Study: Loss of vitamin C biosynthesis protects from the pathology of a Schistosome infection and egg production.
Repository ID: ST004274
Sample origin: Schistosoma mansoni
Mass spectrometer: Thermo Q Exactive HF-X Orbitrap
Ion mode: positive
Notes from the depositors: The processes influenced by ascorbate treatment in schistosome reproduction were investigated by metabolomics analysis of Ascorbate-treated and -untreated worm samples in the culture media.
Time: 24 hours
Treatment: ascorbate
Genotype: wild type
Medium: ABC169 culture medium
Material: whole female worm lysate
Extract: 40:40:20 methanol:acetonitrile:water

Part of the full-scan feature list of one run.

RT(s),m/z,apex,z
98,242.099,3.8e5,-
98,822.598,1.6e5,-
98,419.314,1.3e5,-
99,198.052,1.1e6,-
99,814.629,3.4e5,-
99,304.299,2.9e5,-
99,215.138,2.9e5,-
99,170.128,2.3e5,-
99,206.057,2.1e5,-
99,427.279,1.6e5,-
99,244.154,1.3e5,-
100,445.232,5.6e5,-
100,78.956,2.1e5,-
100,639.310,1.7e5,-
100,286.200,1.4e5,-
100,180.065,1.2e5,-
101,532.383,1.8e5,-
101,204.994,1.2e5,-
102,83.085,1.5e5,-
103,585.337,1.9e5,-
103,374.216,1.8e5,-
103,376.360,1.4e5,-
103,214.252,1.3e5,-
103,77.879,8.3e4,-
104,347.326,8.8e5,1
104,136.021,1.9e5,-
104,620.434,1.7e5,-
104,331.130,1.0e5,-
106,176.139,4.6e5,-
106,144.065,1.8e5,-
106,147.112,1.7e5,-
107,127.123,1.4e6,-
107,375.357,6.5e5,-
107,81.045,2.2e5,-
107,223.063,1.6e5,-
108,655.333,3.0e5,-
108,568.455,2.1e5,-
108,355.069,1.6e5,-
108,795.570,1.1e5,-
110,140.068,1.5e6,-
